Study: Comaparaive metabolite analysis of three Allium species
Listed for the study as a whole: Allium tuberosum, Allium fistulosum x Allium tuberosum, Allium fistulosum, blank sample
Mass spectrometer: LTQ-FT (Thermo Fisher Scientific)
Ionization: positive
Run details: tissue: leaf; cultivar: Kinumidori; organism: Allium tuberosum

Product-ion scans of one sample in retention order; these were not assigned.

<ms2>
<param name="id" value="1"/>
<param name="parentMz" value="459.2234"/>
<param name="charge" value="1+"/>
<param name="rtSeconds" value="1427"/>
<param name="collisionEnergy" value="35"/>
<x>175.1916 192.9812 211.1488 441.1277 397.0768 133.1141 306.3430 415.1526 426.9978 444.1913</x>
<rel>100 19 13 6 5 4 4 4 3 3</rel>
</ms2>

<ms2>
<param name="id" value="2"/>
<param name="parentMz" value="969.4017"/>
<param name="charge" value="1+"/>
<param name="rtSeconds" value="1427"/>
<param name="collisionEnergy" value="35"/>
<x>645.1804 789.2115 807.0753 951.2081 492.0803 937.1371 919.1886 757.2985 613.1525 775.1633</x>
<rel>100 84 78 56 40 37 22 20 17 15</rel>
</ms2>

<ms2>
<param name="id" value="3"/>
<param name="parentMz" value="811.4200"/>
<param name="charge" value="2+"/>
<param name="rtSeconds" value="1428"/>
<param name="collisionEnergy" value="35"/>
<x>736.5626 680.0853 737.4815 788.1887 1164.5627 1165.6219 681.0722 793.7935 722.3798 723.1375</x>
<rel>100 47 19 18 17 11 10 9 9 7</rel>
</ms2>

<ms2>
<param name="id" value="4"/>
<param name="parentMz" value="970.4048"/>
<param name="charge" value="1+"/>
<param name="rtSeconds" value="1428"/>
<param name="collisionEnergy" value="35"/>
<x>645.0256 807.0399 789.1198 951.0754 646.1872 790.3077 492.1207 952.2142 808.1728 937.2956</x>
<rel>100 83 71 46 38 36 36 31 30 30</rel>
</ms2>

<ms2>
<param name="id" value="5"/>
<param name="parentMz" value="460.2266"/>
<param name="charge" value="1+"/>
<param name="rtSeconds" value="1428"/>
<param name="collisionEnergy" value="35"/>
<x>442.0008 428.9649 443.9494 416.1346 427.0020 412.9631 432.2377 337.2365 424.2316 400.2396</x>
<rel>100 12 7 6 6 4 4 3 3 3</rel>
</ms2>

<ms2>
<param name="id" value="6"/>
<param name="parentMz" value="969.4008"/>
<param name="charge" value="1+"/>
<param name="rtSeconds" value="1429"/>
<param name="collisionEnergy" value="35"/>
<x>645.0763 807.0507 789.2703 492.2505 937.2524 951.1694 613.0953 919.1335 757.2133 775.2759</x>
<rel>100 58 47 40 35 30 21 16 13 12</rel>
</ms2>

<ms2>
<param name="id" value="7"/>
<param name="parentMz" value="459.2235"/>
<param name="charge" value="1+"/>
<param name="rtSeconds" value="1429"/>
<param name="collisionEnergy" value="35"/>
<x>175.2125 441.0671 449.7909 415.0527 440.1355 378.9671 399.1387 413.9601 443.0632 373.2187</x>
<rel>100 98 73 68 67 50 32 31 28 25</rel>
</ms2>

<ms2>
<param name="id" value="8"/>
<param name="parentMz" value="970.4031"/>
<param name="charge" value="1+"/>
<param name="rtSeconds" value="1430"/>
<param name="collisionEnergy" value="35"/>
<x>645.0893 806.9939 492.1787 951.1269 937.2885 789.1641 613.2040 808.0765 646.1522 775.1624</x>
<rel>100 61 32 28 27 25 15 15 14 13</rel>
</ms2>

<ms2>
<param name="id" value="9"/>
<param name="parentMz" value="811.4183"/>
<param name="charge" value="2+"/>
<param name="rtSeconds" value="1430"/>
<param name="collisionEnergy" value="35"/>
<x>736.5854 680.0571 737.4259 788.0756 722.7263 1164.5925 666.0341 1165.5687 681.0324 801.7454</x>
<rel>100 45 19 16 14 14 11 8 8 8</rel>
</ms2>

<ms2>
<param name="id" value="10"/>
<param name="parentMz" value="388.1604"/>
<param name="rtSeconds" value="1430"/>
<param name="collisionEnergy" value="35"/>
<x>334.9748 230.9828 213.1826 249.0511 352.9388 127.1013 317.0161 248.1867 189.1356 351.9641</x>
<rel>100 69 27 23 19 13 13 10 8 6</rel>
</ms2>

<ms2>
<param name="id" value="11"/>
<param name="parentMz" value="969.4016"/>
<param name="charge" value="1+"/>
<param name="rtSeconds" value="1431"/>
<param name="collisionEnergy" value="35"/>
<x>645.2156 807.0118 492.1782 937.2480 951.1572 789.2178 775.2365 919.2803 613.1619 757.1979</x>
<rel>100 65 42 34 28 24 20 20 19 16</rel>
</ms2>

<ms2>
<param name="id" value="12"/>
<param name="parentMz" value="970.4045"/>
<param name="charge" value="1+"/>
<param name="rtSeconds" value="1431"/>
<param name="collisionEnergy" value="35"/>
<x>645.0873 807.0661 492.1597 613.1079 646.1729 789.2000 937.2378 775.0849 938.2071 951.2521</x>
<rel>100 51 34 25 20 18 17 17 15 13</rel>
</ms2>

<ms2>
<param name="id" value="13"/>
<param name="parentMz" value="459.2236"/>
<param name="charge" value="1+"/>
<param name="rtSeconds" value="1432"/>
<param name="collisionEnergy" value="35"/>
<x>175.1846 192.9953 211.1666 133.0275 415.2557 441.3940 445.0160 442.4980 398.8512 339.1241</x>
<rel>100 23 16 12 8 7 6 5 4 3</rel>
</ms2>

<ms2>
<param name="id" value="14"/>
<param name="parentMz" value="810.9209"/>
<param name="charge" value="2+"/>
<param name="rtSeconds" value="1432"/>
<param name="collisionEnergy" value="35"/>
<x>736.5892 680.0850 1164.5532 737.4185 788.5041 722.3669 787.7967 1165.5103 666.5223 1221.5999</x>
<rel>100 47 16 13 12 11 11 10 10 9</rel>
</ms2>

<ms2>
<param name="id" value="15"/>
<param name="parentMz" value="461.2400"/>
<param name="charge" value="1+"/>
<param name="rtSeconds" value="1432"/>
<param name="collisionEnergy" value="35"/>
<x>442.9971 417.3139 444.9712 429.9689 425.1082 338.1492 213.2359 339.1887 432.9924 420.3685</x>
<rel>100 14 11 10 8 8 6 6 6 5</rel>
</ms2>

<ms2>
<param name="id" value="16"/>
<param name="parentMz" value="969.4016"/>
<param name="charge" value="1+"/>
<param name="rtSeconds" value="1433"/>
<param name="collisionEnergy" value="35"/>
<x>645.2036 806.9775 492.1824 937.1964 775.1293 613.1567 951.2717 789.3067 919.3189 757.0890</x>
<rel>100 71 48 46 26 25 22 18 16 10</rel>
</ms2>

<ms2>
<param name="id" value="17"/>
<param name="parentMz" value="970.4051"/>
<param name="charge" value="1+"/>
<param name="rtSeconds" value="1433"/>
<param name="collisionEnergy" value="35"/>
<x>645.0896 646.1006 938.2458 937.2023 492.1221 807.4443 808.2828 920.3725 614.2385 952.3658</x>
<rel>100 76 56 43 41 40 39 38 28 26</rel>
</ms2>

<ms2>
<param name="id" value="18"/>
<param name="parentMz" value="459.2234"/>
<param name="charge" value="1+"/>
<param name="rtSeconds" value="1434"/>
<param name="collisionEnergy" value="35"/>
<x>440.7886 443.0989 399.0650 413.1779 211.0262 442.1193 415.2713 431.1875 428.1728 444.0176</x>
<rel>100 53 32 31 30 28 27 25 25 24</rel>
</ms2>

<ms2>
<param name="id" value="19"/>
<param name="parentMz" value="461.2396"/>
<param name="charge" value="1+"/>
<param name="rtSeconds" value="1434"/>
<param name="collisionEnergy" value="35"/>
<x>442.8887 445.0145 417.0019 213.0644 430.0154 375.2390 338.2113 452.0797 433.2715 379.8249</x>
<rel>100 21 15 15 11 10 9 7 6 6</rel>
</ms2>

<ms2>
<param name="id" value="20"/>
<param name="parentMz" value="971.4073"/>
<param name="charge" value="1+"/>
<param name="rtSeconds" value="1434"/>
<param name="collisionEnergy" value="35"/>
<x>953.2119 647.2576 939.2479 808.5838 809.3035 614.5606 645.2518 791.2074 777.0746 921.4649</x>
<rel>100 84 62 59 51 39 38 32 31 31</rel>
</ms2>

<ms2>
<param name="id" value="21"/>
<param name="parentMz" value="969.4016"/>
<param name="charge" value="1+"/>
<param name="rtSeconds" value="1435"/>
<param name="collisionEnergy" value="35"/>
<x>645.1646 807.2695 937.1317 613.1318 492.0871 789.2241 951.3094 919.3023 757.1659 775.2457</x>
<rel>100 51 42 34 32 30 26 18 17 15</rel>
</ms2>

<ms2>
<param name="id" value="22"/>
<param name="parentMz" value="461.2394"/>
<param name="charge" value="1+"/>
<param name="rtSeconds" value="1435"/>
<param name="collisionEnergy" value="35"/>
<x>443.0173 445.1828 429.9502 417.1483 177.2016 213.1722 444.5210 425.0882 375.1563 428.0012</x>
<rel>100 18 16 13 11 10 9 7 6 5</rel>
</ms2>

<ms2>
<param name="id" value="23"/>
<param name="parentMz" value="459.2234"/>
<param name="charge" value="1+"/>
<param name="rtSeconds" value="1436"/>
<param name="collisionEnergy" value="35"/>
<x>440.8262 432.1727 443.9535 442.9460 175.1006 441.4969 399.4731 355.1968 378.3730 426.9942</x>
<rel>100 60 49 47 41 36 35 33 28 28</rel>
</ms2>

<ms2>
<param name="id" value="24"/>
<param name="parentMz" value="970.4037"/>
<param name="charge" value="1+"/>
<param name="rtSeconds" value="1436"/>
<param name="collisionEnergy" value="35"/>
<x>808.1232 646.1372 938.2617 645.0504 951.1624 492.1611 952.2595 807.0517 776.2404 920.0925</x>
<rel>100 92 76 74 62 56 50 48 43 39</rel>
</ms2>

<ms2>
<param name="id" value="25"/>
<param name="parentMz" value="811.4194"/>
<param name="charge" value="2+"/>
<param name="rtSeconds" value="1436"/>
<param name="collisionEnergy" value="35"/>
<x>736.5947 680.0563 788.1571 737.5006 1164.4847 666.1150 1165.5101 681.0341 1065.5209 1221.5837</x>
<rel>100 52 26 22 18 13 10 9 9 8</rel>
</ms2>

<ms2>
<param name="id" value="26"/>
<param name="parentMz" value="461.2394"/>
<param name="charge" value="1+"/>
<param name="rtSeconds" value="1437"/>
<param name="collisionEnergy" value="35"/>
<x>442.8615 445.1018 213.1302 430.1006 417.1978 299.0370 433.2288 427.6628 195.2412 235.0749</x>
<rel>100 16 15 12 11 6 6 5 5 3</rel>
</ms2>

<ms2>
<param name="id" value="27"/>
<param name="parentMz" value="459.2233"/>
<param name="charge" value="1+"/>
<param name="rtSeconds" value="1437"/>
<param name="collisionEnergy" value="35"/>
<x>441.0945 415.1266 399.1340 443.0485 444.0856 251.8131 445.2195 291.2921 370.2649 442.0967</x>
<rel>100 35 30 27 20 19 19 18 18 14</rel>
</ms2>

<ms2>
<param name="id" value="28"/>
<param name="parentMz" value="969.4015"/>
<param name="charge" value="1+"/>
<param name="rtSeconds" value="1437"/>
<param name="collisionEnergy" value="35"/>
<x>951.2444 806.9974 937.1762 789.1523 645.2234 919.2399 775.2084 492.2281 926.5359 771.3178</x>
<rel>100 55 45 37 34 32 19 17 15 13</rel>
</ms2>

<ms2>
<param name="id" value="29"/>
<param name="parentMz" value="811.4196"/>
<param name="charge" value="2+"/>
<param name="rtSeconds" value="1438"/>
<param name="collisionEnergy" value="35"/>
<x>736.6118 680.0550 788.1012 722.7324 666.0347 737.4916 1164.5166 681.0327 1165.5363 727.9719</x>
<rel>100 44 14 14 14 12 12 10 9 8</rel>
</ms2>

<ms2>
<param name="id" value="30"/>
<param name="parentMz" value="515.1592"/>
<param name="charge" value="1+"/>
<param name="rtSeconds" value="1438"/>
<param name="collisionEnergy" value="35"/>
<x>429.0775 471.0880 267.1981 411.1863 497.1373 326.9587 265.0491 309.1211 353.0680 453.1630</x>
<rel>100 100 38 8 6 5 5 2 1 1</rel>
</ms2>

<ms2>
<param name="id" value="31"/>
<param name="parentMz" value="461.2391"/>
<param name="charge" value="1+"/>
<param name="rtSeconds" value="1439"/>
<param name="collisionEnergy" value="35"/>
<x>442.8860 429.9738 213.1059 444.9061 417.0167 428.1074 375.2759 446.1471 414.1298 379.7943</x>
<rel>100 20 18 9 9 8 5 4 4 3</rel>
</ms2>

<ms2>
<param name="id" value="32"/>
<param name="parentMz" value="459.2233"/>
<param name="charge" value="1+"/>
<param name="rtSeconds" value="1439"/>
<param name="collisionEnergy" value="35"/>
<x>442.8697 441.2577 415.2054 440.4464 288.1487 398.0619 367.2219 373.1233 443.8036 416.2251</x>
<rel>100 72 66 45 37 32 31 26 25 20</rel>
</ms2>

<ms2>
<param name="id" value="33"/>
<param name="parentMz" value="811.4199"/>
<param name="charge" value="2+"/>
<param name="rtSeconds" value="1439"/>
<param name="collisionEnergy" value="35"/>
<x>737.0347 736.3374 680.4995 679.8283 788.0698 1164.4672 722.6550 666.0020 1165.5557 1065.5254</x>
<rel>100 82 59 43 26 25 22 21 19 14</rel>
</ms2>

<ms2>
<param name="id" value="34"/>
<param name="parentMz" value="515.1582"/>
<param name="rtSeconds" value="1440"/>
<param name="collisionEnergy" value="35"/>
<x>471.0822 429.0715 267.1223 411.2749 497.0475 265.0537 323.1431 353.0221 327.2337 309.1364</x>
<rel>100 99 33 9 7 4 3 3 2 2</rel>
</ms2>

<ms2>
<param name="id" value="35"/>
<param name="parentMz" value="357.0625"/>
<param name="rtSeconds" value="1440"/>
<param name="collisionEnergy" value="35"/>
<x>339.0709 340.9672 325.0121 342.9123</x>
<rel>100 14 12 2</rel>
</ms2>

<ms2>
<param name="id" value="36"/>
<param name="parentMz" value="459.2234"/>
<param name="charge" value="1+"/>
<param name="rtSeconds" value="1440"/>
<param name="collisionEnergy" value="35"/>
<x>442.9951 288.2372 444.0580 440.7864 441.5066 415.0922 373.0315 343.2299 399.0263 266.0809</x>
<rel>100 92 72 54 49 36 26 24 23 21</rel>
</ms2>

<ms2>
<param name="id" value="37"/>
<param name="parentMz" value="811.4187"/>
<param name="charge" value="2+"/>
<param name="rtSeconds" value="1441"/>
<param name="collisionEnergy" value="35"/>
<x>736.5773 680.1253 737.4963 1164.5554 666.1862 787.9227 788.6481 681.1614 1165.5764 723.0844</x>
<rel>100 46 21 16 13 11 11 10 9 8</rel>
</ms2>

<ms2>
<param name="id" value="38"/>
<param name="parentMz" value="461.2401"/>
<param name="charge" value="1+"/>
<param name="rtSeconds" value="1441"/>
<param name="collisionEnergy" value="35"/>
<x>442.9727 213.1844 445.0461 430.1338 417.2520 451.9621 431.4426 413.9911 195.2401 299.1183</x>
<rel>100 20 20 14 9 7 6 6 6 5</rel>
</ms2>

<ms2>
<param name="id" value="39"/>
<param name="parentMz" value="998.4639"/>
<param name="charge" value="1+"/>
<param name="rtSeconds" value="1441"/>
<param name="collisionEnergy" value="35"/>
<x>812.2209 980.3667 743.2312 899.2499 570.2354 715.2570 795.2689 356.1404 457.2169 767.2780</x>
<rel>100 10 10 8 4 3 3 2 2 2</rel>
</ms2>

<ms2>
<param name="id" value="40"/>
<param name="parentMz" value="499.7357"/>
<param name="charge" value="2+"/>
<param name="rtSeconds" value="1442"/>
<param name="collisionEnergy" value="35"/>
<x>406.6705 812.2097 398.1824 542.2444 187.1246 457.0721 482.1661 481.2833 795.1568 276.1371</x>
<rel>100 60 27 18 14 14 12 9 9 8</rel>
</ms2>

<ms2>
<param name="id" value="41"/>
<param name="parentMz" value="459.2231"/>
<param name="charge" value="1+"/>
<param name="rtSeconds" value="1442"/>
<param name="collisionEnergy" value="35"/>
<x>443.0918 440.7299 373.1672 441.4416 175.2095 415.1118 288.1884 427.1240 443.9525 376.3322</x>
<rel>100 88 64 50 39 38 34 29 23 22</rel>
</ms2>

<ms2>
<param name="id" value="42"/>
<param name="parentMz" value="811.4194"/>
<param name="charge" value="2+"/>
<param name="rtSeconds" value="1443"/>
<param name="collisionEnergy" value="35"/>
<x>736.5798 680.0818 737.5009 1164.5657 787.9512 722.6942 665.9877 1165.5764 788.6857 680.9879</x>
<rel>100 42 19 16 11 11 11 11 10 10</rel>
</ms2>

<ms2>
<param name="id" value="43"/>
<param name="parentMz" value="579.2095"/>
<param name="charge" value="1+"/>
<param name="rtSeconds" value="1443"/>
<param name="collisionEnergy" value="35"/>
<x>549.2255 550.0703 569.3322 570.0350 367.2036 547.2749 561.2240 307.1691 557.0032 560.5084</x>
<rel>100 79 78 53 44 16 16 12 8 7</rel>
</ms2>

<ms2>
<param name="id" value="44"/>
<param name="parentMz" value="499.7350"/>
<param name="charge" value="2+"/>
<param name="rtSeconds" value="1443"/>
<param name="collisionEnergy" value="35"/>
<x>406.6396 812.3486 481.1543 542.2556 397.9839 482.1625 455.2590 457.2344 187.0863 276.0705</x>
<rel>100 52 25 23 23 21 16 13 11 11</rel>
</ms2>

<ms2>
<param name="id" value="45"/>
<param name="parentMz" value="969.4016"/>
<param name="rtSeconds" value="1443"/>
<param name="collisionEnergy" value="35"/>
<x>807.1984 937.2215 951.2788 919.1785 775.1749 789.1620 645.0007 757.2437 613.1550 948.1972</x>
<rel>100 94 79 66 54 53 38 37 24 19</rel>
</ms2>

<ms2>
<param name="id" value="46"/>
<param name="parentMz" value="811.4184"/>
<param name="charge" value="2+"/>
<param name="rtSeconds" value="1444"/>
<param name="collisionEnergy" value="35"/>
<x>737.0389 736.3047 679.8502 680.5738 788.1723 1164.5409 666.0885 722.6398 793.5217 1165.5195</x>
<rel>100 89 44 42 28 26 20 19 14 13</rel>
</ms2>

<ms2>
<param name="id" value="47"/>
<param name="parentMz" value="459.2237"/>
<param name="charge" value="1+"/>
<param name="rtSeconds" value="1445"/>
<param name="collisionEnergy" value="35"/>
<x>442.7813 441.0576 373.1570 175.0760 414.9252 288.1962 413.0025 426.9850 444.2064 297.1548</x>
<rel>100 72 67 48 45 34 28 25 22 21</rel>
</ms2>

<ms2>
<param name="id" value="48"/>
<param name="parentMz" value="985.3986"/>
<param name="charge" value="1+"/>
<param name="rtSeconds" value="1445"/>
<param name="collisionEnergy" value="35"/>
<x>805.1401 791.1289 966.8397 953.4865 960.3746 948.4304 952.6904 822.5297 773.3578 640.5184</x>
<rel>100 59 53 47 31 24 22 21 18 17</rel>
</ms2>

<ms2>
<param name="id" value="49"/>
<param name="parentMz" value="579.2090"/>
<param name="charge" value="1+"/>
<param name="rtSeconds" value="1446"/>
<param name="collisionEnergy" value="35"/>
<x>549.4888 569.5404 367.1691 550.4972 547.2087 570.4249 307.2141 556.6017 561.2484 335.2242</x>
<rel>100 69 25 13 12 12 8 7 5 5</rel>
</ms2>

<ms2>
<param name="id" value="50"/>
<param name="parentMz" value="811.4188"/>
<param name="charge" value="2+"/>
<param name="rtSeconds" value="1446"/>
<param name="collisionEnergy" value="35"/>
<x>736.5831 679.8937 680.5413 788.1095 1164.5537 737.5674 666.0886 722.6566 1165.5541 793.2358</x>
<rel>100 30 24 18 16 15 12 11 9 8</rel>
</ms2>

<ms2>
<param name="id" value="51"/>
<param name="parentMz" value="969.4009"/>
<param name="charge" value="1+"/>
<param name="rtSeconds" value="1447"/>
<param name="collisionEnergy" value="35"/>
<x>937.2791 807.1081 919.2849 775.2628 951.3294 757.2272 789.2874 645.1950 613.3292 806.4619</x>
<rel>100 74 55 52 24 23 23 22 20 11</rel>
</ms2>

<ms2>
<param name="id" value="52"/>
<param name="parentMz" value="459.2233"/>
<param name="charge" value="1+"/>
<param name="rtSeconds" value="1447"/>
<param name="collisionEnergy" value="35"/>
<x>442.9145 441.3185 373.2617 296.9337 398.9855 288.2003 415.2262 444.1323 322.2486 440.6544</x>
<rel>100 48 44 36 33 31 31 30 29 25</rel>
</ms2>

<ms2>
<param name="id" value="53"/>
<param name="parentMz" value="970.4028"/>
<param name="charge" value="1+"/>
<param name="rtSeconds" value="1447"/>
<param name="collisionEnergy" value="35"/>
<x>938.3683 808.1904 776.2285 920.3426 952.4067 790.1066 807.2551 646.1105 758.2217 613.4164</x>
<rel>100 76 49 45 33 33 23 21 19 17</rel>
</ms2>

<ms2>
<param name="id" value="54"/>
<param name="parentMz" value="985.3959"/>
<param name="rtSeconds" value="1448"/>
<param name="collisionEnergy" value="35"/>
<x>804.9862 967.2933 779.7273 822.6165 953.1478 823.4192 958.0901 968.3484 935.2809 773.1312</x>
<rel>100 49 34 33 33 26 23 18 18 17</rel>
</ms2>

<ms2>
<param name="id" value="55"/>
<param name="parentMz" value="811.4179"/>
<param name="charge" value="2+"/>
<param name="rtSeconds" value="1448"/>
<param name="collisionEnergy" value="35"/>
<x>737.0123 736.3319 680.0578 788.1765 1164.5073 666.0610 722.6107 1165.5172 793.3056 680.9432</x>
<rel>100 83 76 31 27 21 18 15 13 13</rel>
</ms2>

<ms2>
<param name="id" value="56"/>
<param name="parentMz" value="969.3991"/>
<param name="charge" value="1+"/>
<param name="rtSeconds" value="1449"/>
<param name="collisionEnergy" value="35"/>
<x>937.2653 775.2196 807.1680 919.2022 645.2004 951.2871 757.2900 613.2222 806.5262 814.2711</x>
<rel>100 88 73 39 36 36 32 27 16 15</rel>
</ms2>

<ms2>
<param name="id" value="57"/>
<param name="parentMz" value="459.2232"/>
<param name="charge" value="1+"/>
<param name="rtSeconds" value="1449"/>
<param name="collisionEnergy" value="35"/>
<x>442.7888 427.1445 373.1967 440.3556 322.1543 450.0563 414.2725 399.1326 444.0407 431.0688</x>
<rel>100 76 72 59 58 48 41 33 32 32</rel>
</ms2>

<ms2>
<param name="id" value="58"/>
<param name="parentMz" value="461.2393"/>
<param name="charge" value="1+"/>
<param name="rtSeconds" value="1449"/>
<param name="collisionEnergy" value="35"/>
<x>442.9144 213.1952 430.1443 444.9258 417.2561 195.0053 425.1705 407.2096 428.1127 249.0107</x>
<rel>100 23 18 12 9 9 7 7 5 5</rel>
</ms2>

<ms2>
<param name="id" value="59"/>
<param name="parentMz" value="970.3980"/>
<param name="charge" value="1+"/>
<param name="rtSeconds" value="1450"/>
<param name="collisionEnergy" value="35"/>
<x>938.2192 808.2632 776.2361 937.3356 775.1664 807.2462 952.3893 646.1481 614.2968 920.3123</x>
<rel>100 75 61 48 41 35 32 32 31 31</rel>
</ms2>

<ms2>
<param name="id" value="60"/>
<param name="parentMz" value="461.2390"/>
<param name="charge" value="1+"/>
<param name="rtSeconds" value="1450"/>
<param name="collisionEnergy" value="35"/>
<x>177.1416 213.2033 442.9463 195.1680 248.9912 425.2376 407.1425 417.0885 442.3166 430.1006</x>
<rel>100 93 69 49 31 21 13 11 10 8</rel>
</ms2>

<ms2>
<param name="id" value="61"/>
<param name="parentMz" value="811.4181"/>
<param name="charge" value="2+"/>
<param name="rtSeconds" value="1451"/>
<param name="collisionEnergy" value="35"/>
<x>736.5915 680.1248 737.5110 1164.5558 787.8632 1165.5416 680.9993 788.6166 666.0427 723.1749</x>
<rel>100 44 19 17 12 11 11 10 10 8</rel>
</ms2>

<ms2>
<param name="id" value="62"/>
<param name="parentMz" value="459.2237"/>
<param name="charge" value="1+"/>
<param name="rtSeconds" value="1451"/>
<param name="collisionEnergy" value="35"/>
<x>443.0910 440.9246 414.7500 388.1884 175.2005 445.0664 373.1889 431.0990 370.9975 259.0520</x>
<rel>100 58 30 24 17 17 15 15 14 14</rel>
</ms2>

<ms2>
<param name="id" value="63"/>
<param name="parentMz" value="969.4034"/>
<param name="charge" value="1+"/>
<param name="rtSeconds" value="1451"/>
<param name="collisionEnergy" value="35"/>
<x>937.2391 775.1628 807.2215 613.2289 645.3045 919.1979 814.2013 951.1534 901.1562 757.2757</x>
<rel>100 79 76 38 23 16 12 11 10 7</rel>
</ms2>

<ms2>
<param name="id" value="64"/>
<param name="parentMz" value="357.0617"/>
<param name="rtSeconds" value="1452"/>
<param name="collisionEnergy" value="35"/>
<x>339.0634 341.0274 325.0714 342.8743</x>
<rel>100 13 11 1</rel>
</ms2>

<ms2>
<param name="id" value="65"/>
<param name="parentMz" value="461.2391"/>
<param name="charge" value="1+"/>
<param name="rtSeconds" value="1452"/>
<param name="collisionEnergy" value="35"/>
<x>213.0635 177.2218 195.0840 443.0242 249.0774 425.1230 407.1951 442.3687 230.9497 303.1968</x>
<rel>100 89 66 49 36 21 18 15 12 9</rel>
</ms2>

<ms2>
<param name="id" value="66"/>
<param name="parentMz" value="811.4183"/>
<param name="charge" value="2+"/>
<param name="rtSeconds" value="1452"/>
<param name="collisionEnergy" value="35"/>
<x>736.5961 679.7986 680.4099 737.4823 1164.5774 666.0974 1165.5588 788.5654 787.8719 722.3723</x>
<rel>100 25 24 22 19 13 12 11 11 10</rel>
</ms2>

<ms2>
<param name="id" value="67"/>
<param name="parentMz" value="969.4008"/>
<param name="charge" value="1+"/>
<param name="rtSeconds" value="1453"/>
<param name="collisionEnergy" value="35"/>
<x>937.2059 775.1669 807.2375 613.2563 645.2205 814.2504 919.1589 652.2824 757.2912 684.2833</x>
<rel>100 83 74 40 23 13 9 7 6 6</rel>
</ms2>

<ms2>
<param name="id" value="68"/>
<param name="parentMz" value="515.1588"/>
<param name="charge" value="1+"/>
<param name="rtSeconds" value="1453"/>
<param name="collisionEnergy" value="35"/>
<x>471.1207 429.1570 267.1965 309.1344 411.2605 497.1852 327.0053 265.1829</x>
<rel>100 19 8 4 3 2 2 1</rel>
</ms2>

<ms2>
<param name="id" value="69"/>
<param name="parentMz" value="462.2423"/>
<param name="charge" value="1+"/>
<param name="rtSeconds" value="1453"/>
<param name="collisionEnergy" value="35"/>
<x>443.8679 430.9691 445.9003 214.1667 178.1030 177.1587 213.0849 426.0659 248.7974 418.0941</x>
<rel>100 16 14 12 11 8 7 7 5 5</rel>
</ms2>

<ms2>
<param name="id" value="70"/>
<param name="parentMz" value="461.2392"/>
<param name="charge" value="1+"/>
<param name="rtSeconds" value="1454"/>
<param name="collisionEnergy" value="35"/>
<x>213.0589 177.1993 195.0961 442.8930 249.0403 425.0017 407.1407 231.0608 399.0096 303.1779</x>
<rel>100 94 62 60 25 18 10 7 6 6</rel>
</ms2>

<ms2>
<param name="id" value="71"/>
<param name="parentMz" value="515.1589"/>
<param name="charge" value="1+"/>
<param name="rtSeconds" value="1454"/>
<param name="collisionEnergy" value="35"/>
<x>471.1126 429.1306 267.0991 309.0782 411.1447 497.1772 265.1697 327.2135</x>
<rel>100 19 9 3 3 2 1 1</rel>
</ms2>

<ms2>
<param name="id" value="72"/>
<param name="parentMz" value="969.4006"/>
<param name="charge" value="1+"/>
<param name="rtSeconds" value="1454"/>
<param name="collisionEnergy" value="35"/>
<x>937.2444 775.2590 807.2569 613.2012 645.1707 919.2774 814.2379 684.2325 757.2227 901.2618</x>
<rel>100 86 80 42 31 12 10 7 6 5</rel>
</ms2>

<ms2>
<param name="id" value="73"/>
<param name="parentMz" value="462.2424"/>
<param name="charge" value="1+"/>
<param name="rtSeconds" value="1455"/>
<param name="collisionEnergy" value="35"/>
<x>443.9301 214.1015 178.1811 213.0987 445.8209 431.1357 452.7771 414.9392 426.1478 196.1269</x>
<rel>100 23 17 13 12 11 8 8 7 6</rel>
</ms2>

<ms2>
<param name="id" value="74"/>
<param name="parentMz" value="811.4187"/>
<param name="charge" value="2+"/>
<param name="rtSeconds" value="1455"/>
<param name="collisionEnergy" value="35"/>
<x>736.5700 680.5217 679.8046 737.4731 788.1471 1164.5295 666.0898 722.6847 1165.5955 793.2088</x>
<rel>100 35 28 18 17 17 12 12 10 9</rel>
</ms2>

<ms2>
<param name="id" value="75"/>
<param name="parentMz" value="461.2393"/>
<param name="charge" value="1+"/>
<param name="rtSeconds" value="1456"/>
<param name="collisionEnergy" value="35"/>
<x>177.1641 213.0702 195.0616 442.9650 248.9221 425.2251 407.1928 231.1193 417.1338 398.9295</x>
<rel>100 87 51 42 40 13 10 9 5 4</rel>
</ms2>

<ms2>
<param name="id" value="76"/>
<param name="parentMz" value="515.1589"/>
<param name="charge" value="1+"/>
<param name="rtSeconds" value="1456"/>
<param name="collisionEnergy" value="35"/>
<x>471.1205 429.2524 267.2037 309.2150 411.1359 497.0943 265.2419 327.0981</x>
<rel>100 20 11 3 3 2 1 1</rel>
</ms2>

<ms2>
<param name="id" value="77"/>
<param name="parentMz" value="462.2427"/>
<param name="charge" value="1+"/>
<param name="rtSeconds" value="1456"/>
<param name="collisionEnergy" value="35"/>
<x>443.8607 430.9833 445.9711 214.1022 213.0896 196.1631 428.8738 418.1593 195.0687 249.1248</x>
<rel>100 29 25 25 16 13 13 11 8 7</rel>
</ms2>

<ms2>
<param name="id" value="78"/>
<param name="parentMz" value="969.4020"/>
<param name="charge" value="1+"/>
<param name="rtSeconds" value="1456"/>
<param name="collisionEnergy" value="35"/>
<x>937.1846 775.1883 807.2482 613.1798 645.1961 814.0473 919.2986 684.1750 757.3076 652.1258</x>
<rel>100 91 91 39 25 11 9 9 9 7</rel>
</ms2>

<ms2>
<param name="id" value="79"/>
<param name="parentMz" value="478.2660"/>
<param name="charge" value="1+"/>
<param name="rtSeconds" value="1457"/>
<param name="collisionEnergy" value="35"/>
<x>460.1180 450.3588 388.1766 341.8979 317.2160 442.7385 469.3262 462.9544 310.0512 316.1399</x>
<rel>100 51 27 26 26 26 24 24 24 22</rel>
</ms2>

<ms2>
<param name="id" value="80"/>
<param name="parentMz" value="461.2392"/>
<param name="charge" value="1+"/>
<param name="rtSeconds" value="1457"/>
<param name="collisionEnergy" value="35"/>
<x>177.1738 213.1411 195.1270 442.8354 248.9642 425.1247 407.0539 231.0424 417.2753 303.1382</x>
<rel>100 90 49 38 33 13 10 9 4 4</rel>
</ms2>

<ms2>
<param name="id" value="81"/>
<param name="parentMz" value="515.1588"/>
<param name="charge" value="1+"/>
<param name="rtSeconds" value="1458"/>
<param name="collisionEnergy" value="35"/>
<x>471.1157 429.1084 267.1129 411.1880 309.2125 497.0635 265.1392 327.0000</x>
<rel>100 21 12 3 3 3 2 2</rel>
</ms2>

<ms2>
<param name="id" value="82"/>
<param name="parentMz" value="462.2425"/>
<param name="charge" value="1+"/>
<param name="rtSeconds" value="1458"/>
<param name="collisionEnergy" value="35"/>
<x>444.0955 445.9656 214.1696 431.0076 426.0188 418.2998 196.1639 443.3586 177.2175 447.1245</x>
<rel>100 17 16 13 10 9 9 9 8 7</rel>
</ms2>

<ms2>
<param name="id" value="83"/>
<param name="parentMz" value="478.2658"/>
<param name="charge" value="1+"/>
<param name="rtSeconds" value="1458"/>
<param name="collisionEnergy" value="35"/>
<x>460.2054 434.0832 417.8719 446.1694 388.0477 334.0671 455.6749 442.1348 227.2124 268.0423</x>
<rel>100 34 32 21 17 14 13 13 12 11</rel>
</ms2>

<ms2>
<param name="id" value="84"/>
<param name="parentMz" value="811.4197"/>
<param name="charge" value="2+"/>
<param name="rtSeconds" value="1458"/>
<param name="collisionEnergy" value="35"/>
<x>736.6190 680.0919 1164.5387 737.5358 1165.5219 666.1348 722.6644 788.5840 787.8599 680.9504</x>
<rel>100 43 16 13 13 12 11 11 10 10</rel>
</ms2>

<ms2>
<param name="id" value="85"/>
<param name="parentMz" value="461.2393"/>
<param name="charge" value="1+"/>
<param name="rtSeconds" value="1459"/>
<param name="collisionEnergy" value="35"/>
<x>213.1284 442.9226 249.0130 425.3370 407.1946 417.1601 231.0707 403.3508 442.2773 237.1136</x>
<rel>100 63 23 18 18 10 9 9 6 5</rel>
</ms2>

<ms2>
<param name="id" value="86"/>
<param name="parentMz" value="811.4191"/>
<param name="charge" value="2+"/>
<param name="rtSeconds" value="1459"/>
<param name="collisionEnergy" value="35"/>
<x>736.6083 680.1000 737.4841 788.1237 1164.6047 666.0534 1165.5529 723.1487 681.0600 801.8155</x>
<rel>100 45 22 21 17 13 10 9 8 8</rel>
</ms2>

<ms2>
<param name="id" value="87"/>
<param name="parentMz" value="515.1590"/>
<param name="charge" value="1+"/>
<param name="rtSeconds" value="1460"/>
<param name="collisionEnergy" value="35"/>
<x>471.0754 429.1293 267.0917 411.1802 309.1517 497.1003 327.0670 265.2141 353.1535</x>
<rel>100 28 17 4 3 3 3 2 1</rel>
</ms2>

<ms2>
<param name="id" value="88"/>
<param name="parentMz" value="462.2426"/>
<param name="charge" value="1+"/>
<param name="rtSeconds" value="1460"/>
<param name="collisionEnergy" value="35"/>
<x>443.9194 431.0075 446.2784 376.1070 418.1366 452.8651 416.1266 447.0813 415.0179 406.4317</x>
<rel>100 20 15 10 8 7 6 6 5 5</rel>
</ms2>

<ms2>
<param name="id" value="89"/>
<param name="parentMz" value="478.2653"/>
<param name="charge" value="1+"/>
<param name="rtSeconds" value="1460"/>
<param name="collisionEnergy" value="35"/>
<x>460.1656 434.0894 461.0750 442.1617 388.1659 442.8019 348.2234 316.1895 309.8350 435.2950</x>
<rel>100 75 23 21 16 16 16 13 12 11</rel>
</ms2>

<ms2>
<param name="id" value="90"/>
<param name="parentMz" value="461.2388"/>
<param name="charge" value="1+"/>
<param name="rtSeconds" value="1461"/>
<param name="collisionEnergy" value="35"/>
<x>177.1693 213.0798 442.9389 195.1821 248.9460 442.2987 425.2464 444.9550 417.1823 407.0347</x>
<rel>100 91 79 57 23 20 13 12 11 9</rel>
</ms2>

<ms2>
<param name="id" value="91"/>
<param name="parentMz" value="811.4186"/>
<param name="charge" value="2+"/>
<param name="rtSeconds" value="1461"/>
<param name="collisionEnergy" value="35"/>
<x>736.6004 680.0713 737.4943 1164.5400 788.1281 722.6415 1165.6047 680.9366 1065.5098 793.1296</x>
<rel>100 49 20 19 18 13 11 9 9 8</rel>
</ms2>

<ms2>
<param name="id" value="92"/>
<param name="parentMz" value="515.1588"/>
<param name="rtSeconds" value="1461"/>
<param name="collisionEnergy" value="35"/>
<x>471.0529 429.0779 267.1010 497.0834 411.1492 327.0972 265.0699 309.0938 353.1387 323.0485</x>
<rel>100 48 23 5 5 4 3 3 2 2</rel>
</ms2>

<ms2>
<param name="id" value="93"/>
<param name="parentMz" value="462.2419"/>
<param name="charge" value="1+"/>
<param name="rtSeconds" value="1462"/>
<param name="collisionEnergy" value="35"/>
<x>443.8718 446.0212 430.8869 418.1100 429.0148 415.0211 332.9357 426.2189 429.9160 450.3215</x>
<rel>100 18 15 8 7 4 4 4 3 3</rel>
</ms2>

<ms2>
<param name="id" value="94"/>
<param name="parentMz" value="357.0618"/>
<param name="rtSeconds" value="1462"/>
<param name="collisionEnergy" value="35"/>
<x>338.9997 340.9647 325.0417 342.9643</x>
<rel>100 13 10 1</rel>
</ms2>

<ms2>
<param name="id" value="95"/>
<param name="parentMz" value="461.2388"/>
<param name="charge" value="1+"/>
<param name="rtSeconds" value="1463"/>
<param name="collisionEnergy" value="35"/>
<x>442.8428 213.1685 177.1830 195.1453 417.0668 445.1910 249.0003 430.0851 425.2149 415.1615</x>
<rel>100 68 52 20 16 14 14 11 9 7</rel>
</ms2>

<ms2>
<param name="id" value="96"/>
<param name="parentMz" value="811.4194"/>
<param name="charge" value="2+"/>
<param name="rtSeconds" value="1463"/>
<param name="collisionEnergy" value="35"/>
<x>737.0327 736.2908 680.5423 679.8401 1164.5459 788.0450 722.5820 666.0389 1165.5382 793.5025</x>
<rel>100 83 50 39 26 26 25 20 16 12</rel>
</ms2>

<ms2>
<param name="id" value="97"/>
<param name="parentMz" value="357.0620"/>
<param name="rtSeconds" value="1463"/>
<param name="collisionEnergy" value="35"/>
<x>339.0479 341.0440 325.0988 342.9430</x>
<rel>100 15 10 2</rel>
</ms2>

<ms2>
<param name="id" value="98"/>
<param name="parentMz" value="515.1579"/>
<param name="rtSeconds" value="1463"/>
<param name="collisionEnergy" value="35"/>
<x>471.1020 429.1297 267.0922 265.1062 497.0466 411.2427 327.0768 353.0671 309.1047 323.1426</x>
<rel>100 62 32 6 5 4 4 3 3 2</rel>
</ms2>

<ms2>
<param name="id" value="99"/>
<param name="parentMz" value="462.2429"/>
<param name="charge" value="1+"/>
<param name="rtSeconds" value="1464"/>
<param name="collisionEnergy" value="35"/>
<x>443.9156 446.0161 430.9374 418.0760 429.0659 446.9893 332.9966 214.2561 416.1723 441.7536</x>
<rel>100 16 11 7 7 5 4 3 3 3</rel>
</ms2>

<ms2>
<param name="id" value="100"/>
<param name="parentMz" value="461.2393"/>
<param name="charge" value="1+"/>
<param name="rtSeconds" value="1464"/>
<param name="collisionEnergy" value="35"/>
<x>442.9714 213.2368 177.1763 429.8000 445.0280 417.1679 195.1800 427.9806 425.1016 415.2826</x>
<rel>100 35 22 16 12 11 10 8 7 5</rel>
</ms2>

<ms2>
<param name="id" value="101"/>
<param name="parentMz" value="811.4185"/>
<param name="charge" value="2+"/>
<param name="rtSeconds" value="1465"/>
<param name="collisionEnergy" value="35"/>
<x>736.5555 680.5177 679.7714 737.5696 788.1521 1164.5461 666.1274 722.6770 1165.4673 1221.5942</x>
<rel>100 32 21 18 17 14 11 10 10 8</rel>
</ms2>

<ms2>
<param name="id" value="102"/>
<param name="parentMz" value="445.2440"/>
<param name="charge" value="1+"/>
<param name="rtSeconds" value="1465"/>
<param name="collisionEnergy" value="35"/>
<x>427.2422 401.3146 429.2055 428.4159 436.6852 341.0767 409.1098 430.1605 371.7663 197.1154</x>
<rel>100 79 74 46 37 30 30 24 23 19</rel>
</ms2>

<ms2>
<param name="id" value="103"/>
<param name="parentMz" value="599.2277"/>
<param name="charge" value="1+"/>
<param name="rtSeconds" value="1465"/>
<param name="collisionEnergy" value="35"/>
<x>581.1360 563.1631 562.5403 580.1425 465.0233 552.6967 407.1390 389.0042 555.1223 583.2234</x>
<rel>100 58 30 28 13 13 13 12 11 10</rel>
</ms2>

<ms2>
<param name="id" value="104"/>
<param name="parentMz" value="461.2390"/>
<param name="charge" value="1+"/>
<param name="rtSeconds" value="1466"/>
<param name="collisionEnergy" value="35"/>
<x>442.8791 213.2398 429.8123 445.0252 427.9723 417.2412 331.8439 413.9513 433.2435 379.8695</x>
<rel>100 40 22 18 9 8 5 4 4 3</rel>
</ms2>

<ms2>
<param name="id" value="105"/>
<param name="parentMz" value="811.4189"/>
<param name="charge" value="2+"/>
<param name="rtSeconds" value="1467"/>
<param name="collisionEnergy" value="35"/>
<x>736.5916 680.1090 788.1595 737.5455 1164.5356 666.1221 1165.5439 681.1228 723.0327 801.6462</x>
<rel>100 43 22 19 16 13 9 9 8 7</rel>
</ms2>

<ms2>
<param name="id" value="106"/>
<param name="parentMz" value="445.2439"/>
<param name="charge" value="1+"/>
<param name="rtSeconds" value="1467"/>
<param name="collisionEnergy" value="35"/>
<x>427.0991 429.1357 430.1295 400.9300 412.9325 421.4019 428.0572 409.1732 401.7608 415.3125</x>
<rel>100 89 34 34 20 20 19 15 15 12</rel>
</ms2>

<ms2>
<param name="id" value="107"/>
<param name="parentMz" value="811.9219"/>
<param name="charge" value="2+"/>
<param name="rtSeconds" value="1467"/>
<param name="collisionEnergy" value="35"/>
<x>736.9689 680.2384 788.5798 1165.5524 680.9894 722.9153 666.4705 802.1583 794.0859 738.0468</x>
<rel>100 33 16 14 13 8 8 8 7 6</rel>
</ms2>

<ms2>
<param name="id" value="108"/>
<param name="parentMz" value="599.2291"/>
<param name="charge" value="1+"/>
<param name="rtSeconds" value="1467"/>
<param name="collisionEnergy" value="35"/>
<x>563.1275 581.1760 553.1094 580.4242 545.1712 356.4156 549.5821 571.9144 558.0552 448.4094</x>
<rel>100 41 33 24 13 12 12 9 9 9</rel>
</ms2>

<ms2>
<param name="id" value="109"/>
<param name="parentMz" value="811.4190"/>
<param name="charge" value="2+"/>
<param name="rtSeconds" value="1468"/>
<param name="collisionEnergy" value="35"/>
<x>736.3185 737.0046 679.8374 680.5566 788.1127 1164.4915 722.6500 666.0814 1165.4775 1065.4863</x>
<rel>100 97 53 46 37 29 26 20 18 14</rel>
</ms2>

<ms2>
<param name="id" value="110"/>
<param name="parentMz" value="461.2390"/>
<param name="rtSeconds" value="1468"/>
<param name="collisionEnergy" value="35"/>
<x>442.8910 213.1755 444.9331 429.9297 417.0401 177.1987 451.7824 427.9674 375.1609 399.1031</x>
<rel>100 28 22 17 13 11 7 6 5 5</rel>
</ms2>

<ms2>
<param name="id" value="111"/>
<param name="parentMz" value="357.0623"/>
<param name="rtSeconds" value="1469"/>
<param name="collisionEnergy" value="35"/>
<x>339.0291 340.9885 325.1235 342.8466</x>
<rel>100 14 10 1</rel>
</ms2>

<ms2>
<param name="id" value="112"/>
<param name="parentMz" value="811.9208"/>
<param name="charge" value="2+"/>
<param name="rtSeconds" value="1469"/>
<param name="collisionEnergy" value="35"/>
<x>736.7850 680.3182 737.5255 788.6027 1165.5370 723.0516 681.1100 666.2562 1164.6500 802.1924</x>
<rel>100 53 39 23 18 17 15 10 9 9</rel>
</ms2>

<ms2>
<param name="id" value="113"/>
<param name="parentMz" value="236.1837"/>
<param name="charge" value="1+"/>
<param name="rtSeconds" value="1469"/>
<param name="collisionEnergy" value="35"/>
<x>86.0806 87.1112 166.1596 150.9307 218.1077</x>
<rel>100 62 21 1 1</rel>
</ms2>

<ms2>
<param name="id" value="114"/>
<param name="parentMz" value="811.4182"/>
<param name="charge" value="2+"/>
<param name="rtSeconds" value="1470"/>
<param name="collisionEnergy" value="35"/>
<x>736.5729 680.0581 788.0428 737.4573 1164.5840 666.0726 1165.5660 681.0397 1065.5027 723.0862</x>
<rel>100 46 19 18 15 13 11 11 9 6</rel>
</ms2>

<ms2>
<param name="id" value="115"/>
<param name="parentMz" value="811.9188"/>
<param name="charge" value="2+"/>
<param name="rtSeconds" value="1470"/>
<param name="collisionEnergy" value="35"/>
<x>736.8172 680.2739 737.5075 1165.5203 681.0327 723.0222 788.4055 666.2168 1164.5826 1222.5997</x>
<rel>100 49 43 19 19 15 15 13 8 8</rel>
</ms2>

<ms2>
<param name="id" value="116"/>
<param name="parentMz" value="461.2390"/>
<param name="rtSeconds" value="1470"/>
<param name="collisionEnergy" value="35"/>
<x>442.8612 213.1758 430.0435 445.0082 303.2166 444.2495 417.1579 321.1758 428.0595 425.3370</x>
<rel>100 34 20 14 10 8 8 6 5 5</rel>
</ms2>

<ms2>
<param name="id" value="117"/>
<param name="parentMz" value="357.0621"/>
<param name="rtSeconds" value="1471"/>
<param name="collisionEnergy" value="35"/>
<x>339.0770 340.9889 324.9966 342.8669</x>
<rel>100 13 10 2</rel>
</ms2>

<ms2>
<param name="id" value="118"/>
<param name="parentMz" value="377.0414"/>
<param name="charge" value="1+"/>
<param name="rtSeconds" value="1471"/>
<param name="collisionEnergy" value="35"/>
<x>308.9471 307.9579 361.1637</x>
<rel>100 38 1</rel>
</ms2>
